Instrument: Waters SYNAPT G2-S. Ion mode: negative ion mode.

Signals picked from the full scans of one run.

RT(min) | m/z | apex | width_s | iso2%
6.18 | 664.376 | 1.0e3 | 6 | -
6.18 | 324.992 | 8.2e2 | 3 | -
6.18 | 325.105 | 7.9e2 | 5 | -
6.18 | 671.369 | 7.4e2 | 4 | -
6.18 | 289.166 | 6.6e2 | 9 | -
6.18 | 311.147 | 4.4e2 | 8 | -
6.19 | 435.198 | 1.2e3 | 5 | -
6.19 | 552.266 | 9.9e2 | 6 | -
6.19 | 874.425 | 9.6e2 | 5 | -
6.19 | 241.144 | 9.1e2 | 7 | -
6.19 | 317.140 | 4.6e2 | 4 | -
6.21 | 287.150 | 4.1e3 | 5 | -
6.21 | 251.050 | 2.6e3 | 6 | -
6.21 | 381.106 | 2.6e3 | 5 | -
6.21 | 363.181 | 2.5e3 | 10 | -
6.21 | 309.132 | 2.4e3 | 5 | -
6.21 | 674.319 | 2.3e3 | 8 | -
6.21 | 287.056 | 1.9e3 | 6 | -
6.21 | 524.202 | 8.0e2 | 5 | -
6.21 | 431.168 | 7.7e2 | 6 | -
6.21 | 388.178 | 6.0e2 | 9 | -
6.21 | 377.119 | 5.7e2 | 7 | -
6.21 | 413.211 | 5.2e2 | 9 | -
6.21 | 608.247 | 5.0e2 | 4 | -
6.21 | 432.172 | 4.6e2 | 10 | -
6.23 | 985.928 | 4.3e3 | 5 | -
6.23 | 279.125 | 8.1e2 | 13 | -
6.23 | 482.199 | 7.3e2 | 7 | -
6.23 | 455.221 | 5.7e2 | 6 | -
6.23 | 524.298 | 5.1e2 | 32 | -
6.23 | 414.213 | 5.0e2 | 11 | -
6.26 | 284.129 | 1.1e3 | 4 | -
6.26 | 367.175 | 1.1e3 | 17 | -
6.26 | 503.300 | 6.7e2 | 6 | -
6.26 | 346.170 | 6.6e2 | 7 | -
6.26 | 359.208 | 6.2e2 | 18 | -
6.26 | 385.186 | 5.4e2 | 6 | -
6.26 | 365.234 | 4.3e2 | 5 | -
6.27 | 265.003 | 2.5e3 | 6 | -
6.27 | 646.325 | 2.4e3 | 7 | -
